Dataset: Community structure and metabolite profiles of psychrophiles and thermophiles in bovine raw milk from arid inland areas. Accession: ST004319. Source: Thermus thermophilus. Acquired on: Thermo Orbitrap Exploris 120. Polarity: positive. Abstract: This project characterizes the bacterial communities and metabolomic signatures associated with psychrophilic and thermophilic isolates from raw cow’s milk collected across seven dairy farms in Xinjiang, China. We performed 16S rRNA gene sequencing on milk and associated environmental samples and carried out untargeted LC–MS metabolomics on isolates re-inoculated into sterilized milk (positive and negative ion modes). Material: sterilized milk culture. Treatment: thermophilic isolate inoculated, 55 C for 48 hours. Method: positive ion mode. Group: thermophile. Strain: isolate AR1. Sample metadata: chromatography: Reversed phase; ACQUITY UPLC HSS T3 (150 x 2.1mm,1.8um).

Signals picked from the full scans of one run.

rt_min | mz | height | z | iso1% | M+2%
0.72 | 712.8193 | 1.6e5 | - | - | -
0.72 | 210.9780 | 1.3e5 | - | - | -
0.72 | 780.8071 | 1.3e5 | 1 | 17 | 34
0.72 | 414.9407 | 1.1e5 | - | - | -
0.72 | 388.8523 | 1.1e5 | - | - | -
0.72 | 456.8405 | 1.1e5 | - | - | -
0.72 | 485.8673 | 1.1e5 | - | - | -
0.72 | 736.8572 | 1.0e5 | - | - | -
0.72 | 238.9076 | 1.0e5 | - | - | -
0.72 | 786.8255 | 9.9e4 | - | - | -
0.72 | 550.9156 | 9.8e4 | - | - | -
0.72 | 547.8420 | 9.6e4 | - | - | -
0.72 | 482.9281 | 9.5e4 | - | - | -
0.72 | 524.8274 | 9.3e4 | - | - | -
0.72 | 173.0785 | 9.3e4 | - | - | -
0.72 | 578.8453 | 8.9e4 | - | - | -
0.72 | 618.9028 | 8.7e4 | - | - | -
0.72 | 668.8704 | 8.7e4 | - | - | -
0.72 | 804.8452 | 8.5e4 | - | - | -
0.72 | 359.2410 | 8.4e4 | - | - | -
0.72 | 317.9024 | 8.1e4 | - | - | -
0.72 | 825.8040 | 8.1e4 | - | - | -
0.72 | 592.8153 | 8.0e4 | - | - | -
0.72 | 757.8165 | 7.7e4 | - | - | -
0.72 | 848.7952 | 7.6e4 | - | - | -
0.72 | 356.9099 | 7.2e4 | - | - | -
0.72 | 689.8293 | 7.1e4 | - | - | -
0.72 | 346.9531 | 7.0e4 | - | - | -
0.72 | 216.9230 | 6.7e4 | - | - | -
0.72 | 940.8214 | 6.6e4 | - | - | -
0.72 | 728.7906 | 6.4e4 | - | - | -
0.72 | 457.8727 | 6.0e4 | - | - | -
0.72 | 660.8038 | 6.0e4 | - | - | -
0.72 | 778.8387 | 5.9e4 | - | - | -
0.72 | 332.0958 | 5.7e4 | - | - | -
0.72 | 893.7913 | 5.7e4 | - | - | -
0.72 | 714.8202 | 5.6e4 | - | - | -
0.72 | 686.8897 | 5.6e4 | - | - | -
0.72 | 261.1312 | 5.5e4 | - | - | -
0.72 | 240.9031 | 5.5e4 | - | - | -
0.72 | 353.8347 | 5.4e4 | - | - | -
0.72 | 984.7710 | 5.3e4 | - | - | -
0.72 | 413.8860 | 5.2e4 | - | - | -
0.72 | 420.8853 | 5.2e4 | - | - | -
0.72 | 754.8775 | 5.1e4 | - | - | -
0.72 | 244.9238 | 4.9e4 | - | - | -
0.72 | 683.8162 | 4.9e4 | - | - | -
0.72 | 488.8727 | 4.9e4 | - | - | -
0.72 | 961.7793 | 4.3e4 | - | - | -
0.72 | 593.8467 | 4.1e4 | - | - | -
0.72 | 615.1400 | 4.0e4 | 1 | 64 | -
0.72 | 216.0997 | 3.9e4 | - | - | -
0.72 | 250.1781 | 3.9e4 | - | - | -
0.72 | 556.8600 | 3.9e4 | - | - | -
0.72 | 850.7947 | 3.8e4 | - | - | -
0.72 | 352.8978 | 3.8e4 | - | - | -
0.72 | 880.8203 | 3.7e4 | - | - | -
0.73 | 156.0423 | 3.1e5 | - | - | -
0.73 | 446.8882 | 3.0e5 | - | - | -
0.73 | 378.9008 | 2.5e5 | - | - | -
0.73 | 514.8757 | 2.0e5 | - | - | -
0.73 | 553.8549 | 1.6e5 | - | - | -
0.73 | 650.8508 | 1.4e5 | - | - | -
0.73 | 174.9382 | 1.2e5 | - | - | -
0.73 | 718.8381 | 1.1e5 | - | - | -
0.73 | 615.8294 | 1.0e5 | - | - | -
0.73 | 310.9135 | 9.3e4 | - | - | -
0.73 | 193.1314 | 7.2e4 | - | - | -
0.73 | 106.9507 | 7.1e4 | - | - | -
0.73 | 854.8138 | 6.5e4 | - | - | -
0.73 | 196.9616 | 5.7e4 | - | - | -
0.73 | 744.8449 | 5.5e4 | - | - | -
0.73 | 922.7997 | 5.4e4 | - | - | -
0.73 | 710.8512 | 4.9e4 | - | - | -
0.73 | 796.7779 | 4.9e4 | - | - | -
0.73 | 525.8602 | 4.4e4 | - | - | -
0.73 | 822.8657 | 4.2e4 | - | - | -
0.73 | 812.8332 | 3.9e4 | - | - | -
0.73 | 217.1049 | 6.4e4 | - | - | -
0.73 | 147.0311 | 6.1e4 | - | - | -
0.73 | 312.9025 | 5.7e4 | - | - | -
0.73 | 557.7973 | 4.5e4 | - | - | -
0.73 | 625.7850 | 4.3e4 | - | - | -
0.73 | 689.1585 | 3.9e4 | - | - | -
0.74 | 104.1071 | 3.3e5 | 1 | 6 | -
0.74 | 317.1154 | 1.1e5 | - | - | -
0.74 | 105.0369 | 6.5e4 | - | - | -
0.75 | 177.1348 | 1.0e5 | - | - | -
0.76 | 851.2647 | 1.1e5 | 1 | 38 | -
0.76 | 149.9562 | 9.1e4 | - | - | -
0.76 | 177.1235 | 5.9e4 | - | - | -
0.77 | 689.2116 | 2.6e5 | 1 | 27 | -
0.77 | 172.0944 | 1.2e5 | - | - | -
0.77 | 684.2561 | 7.8e4 | - | - | -
0.77 | 362.0787 | 6.1e4 | - | - | -
0.77 | 720.1406 | 4.9e4 | 1 | 48 | -
0.77 | 882.1944 | 4.9e4 | - | - | -
0.77 | 524.1323 | 4.3e4 | - | - | -
0.77 | 102.0131 | 4.3e4 | - | - | -
0.77 | 558.0883 | 2.7e5 | 1 | 34 | -
0.77 | 433.0933 | 2.0e5 | - | - | -
0.77 | 282.9107 | 1.4e5 | - | - | -
0.77 | 259.8948 | 1.1e5 | - | - | -
0.77 | 523.1311 | 7.9e4 | 2 | 40 | -
0.77 | 464.0228 | 6.6e4 | - | - | -
0.77 | 272.0656 | 5.9e4 | - | - | -
0.77 | 158.9704 | 4.0e4 | - | - | -
0.77 | 387.0881 | 3.9e4 | - | - | -
0.78 | 281.0521 | 1.4e5 | 2 | 32 | -
0.78 | 361.0785 | 1.3e5 | 2 | 37 | -
0.78 | 465.0301 | 7.5e4 | - | - | -
0.78 | 541.9656 | 6.1e4 | - | - | -
0.78 | 829.2829 | 6.0e4 | - | - | -
0.78 | 201.0232 | 5.7e4 | - | - | -
0.78 | 532.1365 | 5.7e4 | - | - | -
0.78 | 413.0873 | 5.3e4 | - | - | -
0.78 | 441.0525 | 5.3e4 | - | - | -
0.78 | 418.1567 | 5.1e4 | - | - | -
0.78 | 649.2199 | 5.1e4 | - | - | -
0.78 | 110.5219 | 4.5e4 | - | - | -
0.78 | 991.3357 | 4.2e4 | - | - | -
0.78 | 199.5268 | 4.0e4 | - | - | -
0.78 | 846.3087 | 3.8e4 | - | - | -
0.78 | 246.1103 | 2.5e5 | - | - | -
0.78 | 451.1100 | 2.2e5 | 2 | 29 | -
0.78 | 405.0508 | 1.4e5 | - | - | -
0.78 | 452.1385 | 1.3e5 | - | - | -
0.78 | 218.5409 | 1.0e5 | - | - | -
0.78 | 150.1126 | 9.0e4 | - | - | -
0.78 | 427.0763 | 8.4e4 | - | - | -
0.78 | 452.1109 | 8.0e4 | - | - | -
0.78 | 174.9766 | 7.7e4 | - | - | -
0.78 | 101.0118 | 7.4e4 | - | - | -
0.78 | 162.1126 | 6.8e4 | - | - | -
0.78 | 282.0497 | 6.6e4 | - | - | -
0.78 | 240.0519 | 6.3e4 | - | - | -
0.78 | 191.0391 | 6.1e4 | - | - | -
0.78 | 432.1719 | 5.9e4 | - | - | -
0.78 | 393.2982 | 5.9e4 | - | - | -
0.78 | 900.2044 | 5.7e4 | 1 | 63 | -
0.78 | 399.0435 | 4.9e4 | - | - | -
0.78 | 190.0037 | 4.8e4 | - | - | -
0.78 | 455.0726 | 4.7e4 | - | - | -
0.78 | 300.5651 | 4.2e4 | - | - | -
0.78 | 542.9714 | 4.0e4 | - | - | -
0.79 | 221.5363 | 3.8e5 | 2 | 19 | -
0.79 | 438.0464 | 2.5e5 | 1 | 21 | 29
0.79 | 372.0815 | 2.3e5 | 2 | 30 | -
0.79 | 482.1850 | 1.8e5 | - | - | -
0.79 | 200.0254 | 1.3e5 | - | - | -
0.79 | 181.0586 | 1.2e5 | - | - | -
0.79 | 280.0922 | 1.1e5 | - | - | -
0.79 | 394.0402 | 9.1e4 | - | - | -
0.79 | 349.1321 | 9.0e4 | - | - | -
0.79 | 543.1355 | 9.0e4 | - | - | -
0.79 | 106.0500 | 8.8e4 | - | - | -
0.79 | 130.5258 | 8.5e4 | - | - | -
0.79 | 203.5635 | 7.9e4 | - | - | -
0.79 | 622.1679 | 7.3e4 | - | - | -
0.79 | 190.0199 | 7.2e4 | - | - | -
0.79 | 120.0657 | 6.5e4 | - | - | -
0.79 | 369.5863 | 6.4e4 | - | - | -
0.79 | 244.0947 | 6.4e4 | - | - | -
0.79 | 447.0451 | 6.4e4 | - | - | -
0.79 | 729.1574 | 6.0e4 | - | - | -
0.79 | 219.0402 | 5.8e4 | - | - | -
0.79 | 222.5352 | 5.4e4 | - | - | -
0.79 | 711.6960 | 5.2e4 | - | - | -
0.79 | 277.0010 | 5.0e4 | - | - | -
0.79 | 229.9879 | 4.9e4 | - | - | -
0.79 | 216.9797 | 4.4e4 | - | - | -
0.79 | 433.0670 | 4.3e4 | - | - | -
0.79 | 396.5394 | 4.0e4 | - | - | -
0.79 | 127.0391 | 3.9e5 | 1 | 8 | -
0.79 | 541.1417 | 3.7e5 | 2 | 49 | -
0.79 | 275.9930 | 3.3e5 | - | - | -
0.79 | 290.0850 | 2.9e5 | - | - | -
0.79 | 199.0251 | 2.8e5 | - | - | -
0.79 | 174.9690 | 2.7e5 | - | - | -
0.79 | 163.0602 | 2.1e5 | - | - | -
0.79 | 685.2394 | 1.9e5 | 1 | 29 | -
0.79 | 165.0635 | 1.9e5 | - | - | -
0.79 | 250.0801 | 1.8e5 | - | - | -
0.79 | 505.1767 | 1.7e5 | 1 | 24 | -
0.79 | 460.1154 | 1.6e5 | 1 | 47 | -
0.79 | 487.1664 | 1.5e5 | - | - | -
0.79 | 667.2295 | 1.4e5 | 1 | 30 | -
0.79 | 712.1991 | 1.4e5 | 2 | 58 | -
0.79 | 208.0306 | 1.3e5 | - | - | -
0.79 | 367.0821 | 1.2e5 | - | - | -
0.79 | 343.1240 | 1.2e5 | - | - | -
0.79 | 702.2666 | 1.1e5 | - | - | -
0.79 | 439.1426 | 1.0e5 | - | - | -
0.79 | 139.5311 | 9.9e4 | - | - | -
0.79 | 385.0926 | 8.0e4 | - | - | -
0.79 | 369.0859 | 7.7e4 | - | - | -
0.79 | 568.1002 | 6.0e4 | - | - | -
0.79 | 623.1692 | 5.6e4 | - | - | -
0.79 | 119.5279 | 5.5e4 | - | - | -
0.79 | 263.0741 | 5.5e4 | - | - | -
0.79 | 337.0220 | 5.4e4 | - | - | -
0.79 | 186.9686 | 5.3e4 | - | - | -
0.79 | 736.1560 | 5.1e4 | - | - | -
0.79 | 148.0606 | 5.0e4 | - | - | -
0.79 | 306.0036 | 5.0e4 | - | - | -
0.79 | 292.1030 | 4.9e4 | - | - | -
0.79 | 215.9956 | 4.7e4 | - | - | -
0.79 | 511.1639 | 4.7e4 | - | - | -
0.79 | 497.1486 | 4.6e4 | - | - | -
0.79 | 288.0593 | 4.1e4 | - | - | -
0.79 | 251.0345 | 3.8e4 | - | - | -
0.80 | 277.0897 | 4.0e5 | - | - | -
0.80 | 115.9642 | 3.4e5 | - | - | -
0.80 | 290.0573 | 2.7e5 | 2 | 25 | -
0.80 | 362.0974 | 2.7e5 | 2 | 30 | -
0.80 | 154.9669 | 2.5e5 | - | - | -
0.80 | 281.0708 | 2.3e5 | 2 | 24 | -
0.80 | 155.9745 | 2.3e5 | - | - | -
0.80 | 279.9880 | 2.1e5 | - | - | -
0.80 | 492.0234 | 2.1e5 | 1 | 29 | -
0.80 | 466.1535 | 1.8e5 | - | - | -
0.80 | 234.9910 | 1.7e5 | - | - | -
0.80 | 335.0953 | 1.6e5 | - | - | -
0.80 | 280.9960 | 1.5e5 | - | - | -
0.80 | 258.0064 | 1.5e5 | - | - | -
0.80 | 150.0200 | 1.4e5 | - | - | -
0.80 | 276.0172 | 1.2e5 | - | - | -
0.80 | 167.9740 | 1.1e5 | - | - | -
0.80 | 233.0635 | 1.0e5 | - | - | -
0.80 | 349.1110 | 9.9e4 | - | - | -
0.80 | 160.0254 | 9.5e4 | - | - | -
0.80 | 243.9667 | 9.5e4 | - | - | -
0.80 | 205.0685 | 8.7e4 | - | - | -
0.80 | 129.5067 | 8.7e4 | - | - | -
0.80 | 395.1164 | 8.6e4 | - | - | -
0.80 | 139.5122 | 7.0e4 | - | - | -
0.80 | 547.1459 | 6.8e4 | - | - | -
0.80 | 258.1104 | 6.8e4 | - | - | -
0.80 | 567.1031 | 6.6e4 | - | - | -
0.80 | 463.0703 | 6.6e4 | - | - | -
0.80 | 533.1557 | 6.1e4 | - | - | -
0.80 | 378.0248 | 6.0e4 | - | - | -
0.80 | 209.0308 | 5.8e4 | - | - | -
0.80 | 185.9612 | 5.7e4 | - | - | -
0.80 | 184.4856 | 5.5e4 | - | - | -
0.80 | 241.0520 | 5.5e4 | - | - | -
0.80 | 379.1214 | 5.0e4 | - | - | -
0.80 | 316.0166 | 4.9e4 | - | - | -
0.80 | 210.5333 | 4.8e4 | - | - | -
0.80 | 284.0247 | 4.8e4 | - | - | -
0.80 | 151.0202 | 4.6e4 | - | - | -
0.80 | 232.0657 | 4.2e4 | - | - | -
0.80 | 282.9961 | 4.1e4 | - | - | -
0.80 | 487.0730 | 4.0e4 | - | - | -
0.80 | 406.1326 | 3.9e4 | - | - | -
0.80 | 293.0847 | 3.8e4 | - | - | -
0.80 | 271.0816 | 3.8e4 | - | - | -
0.80 | 294.0036 | 2.4e5 | - | - | -
0.80 | 208.9440 | 2.2e5 | - | - | -
0.80 | 159.0766 | 1.7e5 | - | - | -
0.80 | 200.0442 | 1.5e5 | - | - | -
0.80 | 207.9855 | 1.5e5 | - | - | -
0.80 | 486.2072 | 1.4e5 | - | - | -
0.80 | 138.5120 | 1.2e5 | - | - | -
0.80 | 291.0548 | 1.1e5 | - | - | -
0.80 | 286.1289 | 1.0e5 | - | - | -
0.80 | 217.9597 | 9.9e4 | - | - | -
0.80 | 176.1283 | 9.2e4 | - | - | -
0.80 | 118.5277 | 9.1e4 | - | - | -
0.80 | 483.0282 | 8.9e4 | - | - | -
0.80 | 151.0391 | 8.3e4 | - | - | -
0.80 | 234.9435 | 8.2e4 | - | - | -
0.80 | 132.0769 | 8.2e4 | - | - | -
0.80 | 309.9375 | 8.1e4 | - | - | -
0.80 | 418.1715 | 7.7e4 | - | - | -
0.80 | 197.9613 | 7.6e4 | - | - | -
0.80 | 379.0891 | 7.6e4 | - | - | -
0.80 | 231.9869 | 7.3e4 | - | - | -
0.80 | 133.9748 | 6.3e4 | - | - | -
0.80 | 277.9655 | 6.1e4 | - | - | -
0.80 | 363.0899 | 6.0e4 | - | - | -
0.80 | 324.0142 | 5.3e4 | - | - | -
0.80 | 286.1149 | 5.1e4 | - | - | -
0.80 | 238.9358 | 5.0e4 | - | - | -
0.80 | 201.9727 | 4.7e4 | - | - | -
0.80 | 159.0253 | 4.5e4 | - | - | -
0.80 | 305.0851 | 4.2e4 | - | - | -
0.80 | 392.0409 | 4.1e4 | - | - | -
0.80 | 446.1877 | 4.1e4 | - | - | -
0.80 | 140.5099 | 3.9e4 | - | - | -
0.80 | 448.1666 | 3.8e4 | - | - | -
0.80 | 189.1235 | 3.8e4 | - | - | -
0.81 | 222.1127 | 3.4e5 | 1 | 16 | -
0.81 | 226.9546 | 2.3e5 | - | - | -
0.81 | 215.9717 | 2.2e5 | - | - | -
0.81 | 112.0507 | 2.1e5 | - | - | -
0.81 | 275.0091 | 2.1e5 | - | - | -
0.81 | 114.0663 | 1.5e5 | - | - | -
0.81 | 244.0795 | 1.3e5 | - | - | -
0.81 | 198.0011 | 1.2e5 | - | - | -
0.81 | 206.0461 | 9.8e4 | - | - | -
0.81 | 213.9229 | 8.9e4 | - | - | -
0.81 | 775.1363 | 8.4e4 | - | - | -
0.81 | 257.9681 | 7.7e4 | - | - | -
0.81 | 486.0672 | 7.1e4 | - | - | -
0.81 | 261.9774 | 6.4e4 | - | - | -
0.81 | 164.0919 | 5.8e4 | - | - | -
0.81 | 330.1402 | 4.6e4 | - | - | -
0.81 | 161.0233 | 4.5e4 | - | - | -
0.81 | 184.0642 | 2.0e5 | - | - | -
0.81 | 204.0869 | 1.4e5 | - | - | -
0.81 | 168.0656 | 9.3e4 | - | - | -
0.81 | 128.0708 | 8.8e4 | - | - | -
0.81 | 162.0763 | 8.7e4 | - | - | -
0.81 | 237.9384 | 7.8e4 | - | - | -
0.81 | 160.0969 | 7.7e4 | - | - | -
0.81 | 148.0970 | 7.1e4 | - | - | -
0.81 | 249.9707 | 6.9e4 | - | - | -
0.81 | 236.1496 | 6.2e4 | - | - | -
0.81 | 180.9823 | 5.6e4 | - | - | -
0.81 | 146.0813 | 5.5e4 | - | - | -
0.81 | 104.0707 | 4.8e4 | - | - | -
0.81 | 101.0710 | 4.6e4 | - | - | -
0.81 | 222.0976 | 4.5e4 | - | - | -
0.82 | 139.0504 | 1.7e5 | - | - | -
0.82 | 488.0831 | 8.1e4 | - | - | -
0.82 | 115.0172 | 7.5e4 | - | - | -
0.82 | 186.0764 | 6.1e4 | - | - | -
0.82 | 138.0551 | 5.9e4 | - | - | -
0.82 | 263.9931 | 5.0e4 | - | - | -
0.82 | 137.0591 | 5.0e4 | - | - | -
0.82 | 194.1390 | 4.9e4 | - | - | -
0.82 | 270.9671 | 4.5e4 | - | - | -
0.82 | 331.8855 | 4.3e4 | - | - | -
0.82 | 104.5095 | 4.1e4 | - | - | -
0.82 | 432.0119 | 1.5e5 | - | - | -
0.82 | 116.0174 | 8.4e4 | - | - | -
0.82 | 437.0170 | 6.5e4 | - | - | -
0.82 | 467.9889 | 5.4e4 | - | - | -
0.82 | 265.0235 | 5.1e4 | - | - | -
0.82 | 269.9591 | 4.7e4 | - | - | -
0.82 | 205.9875 | 4.6e4 | - | - | -
0.82 | 434.0086 | 4.4e4 | - | - | -
0.83 | 191.9718 | 3.0e5 | - | - | -
0.83 | 174.9572 | 1.9e5 | - | - | -
0.83 | 144.1021 | 1.5e5 | - | - | -
0.83 | 347.0953 | 1.2e5 | 1 | 18 | -
0.83 | 146.0926 | 1.2e5 | - | - | -
0.83 | 188.0007 | 9.5e4 | - | - | -
0.83 | 342.1399 | 7.0e4 | - | - | -
0.83 | 103.5092 | 5.8e4 | - | - | -
0.83 | 178.9497 | 5.4e4 | - | - | -
0.83 | 169.9902 | 4.1e4 | - | - | -
0.83 | 238.0137 | 4.1e4 | - | - | -
0.83 | 145.9663 | 4.1e4 | - | - | -
0.83 | 187.0578 | 8.9e4 | - | - | -
0.83 | 194.9383 | 4.5e4 | - | - | -
0.83 | 209.9822 | 3.9e4 | - | - | -
0.84 | 124.0758 | 1.3e5 | - | - | -
0.84 | 151.9376 | 1.3e5 | - | - | -
0.84 | 181.9430 | 8.9e4 | - | - | -
0.84 | 168.9404 | 4.7e4 | - | - | -
0.84 | 112.0871 | 3.9e4 | - | - | -
0.84 | 130.0976 | 1.5e5 | - | - | -
0.84 | 176.9277 | 1.2e5 | - | - | -
0.84 | 170.9612 | 8.6e4 | - | - | -
0.84 | 163.1231 | 4.2e4 | - | - | -
0.84 | 178.9248 | 4.1e4 | - | - | -
0.85 | 176.9530 | 1.5e5 | - | - | -
0.85 | 166.9432 | 1.4e5 | - | - | -
0.85 | 133.9304 | 9.8e4 | - | - | -
0.85 | 222.0763 | 7.9e4 | - | - | -
0.85 | 191.9566 | 7.3e4 | - | - | -
0.85 | 189.0735 | 6.7e4 | - | - | -
0.85 | 151.9410 | 6.1e4 | - | - | -
0.85 | 139.0425 | 5.4e4 | - | - | -
0.85 | 174.1492 | 4.7e4 | - | - | -
0.85 | 188.0920 | 4.5e4 | - | - | -
0.85 | 189.9593 | 2.2e5 | - | - | -
0.85 | 102.0910 | 1.5e5 | - | - | -
0.85 | 148.9327 | 8.9e4 | - | - | -
0.85 | 130.1228 | 7.5e4 | - | - | -
0.85 | 284.8344 | 6.6e4 | - | - | -
0.85 | 207.9255 | 5.7e4 | - | - | -
0.85 | 129.9346 | 4.3e4 | - | - | -
0.86 | 133.9270 | 1.9e5 | - | - | -
0.86 | 217.0685 | 1.7e5 | - | - | -
0.86 | 192.1596 | 1.4e5 | - | - | -
0.86 | 234.9597 | 6.0e4 | - | - | -
0.86 | 209.9227 | 3.8e4 | - | - | -
0.86 | 166.0977 | 1.2e5 | - | - | -
0.86 | 485.3587 | 1.1e5 | 1 | 38 | -
0.86 | 170.0814 | 6.0e4 | - | - | -
0.86 | 178.0865 | 3.9e4 | - | - | -
0.86 | 290.1896 | 3.9e4 | - | - | -
0.87 | 203.1783 | 2.4e5 | - | - | -
0.87 | 521.3356 | 2.1e5 | 1 | 33 | -
0.87 | 256.8508 | 2.0e5 | 3 | 73 | -
0.87 | 315.2044 | 1.8e5 | - | - | -
0.87 | 268.1044 | 1.6e5 | - | - | -
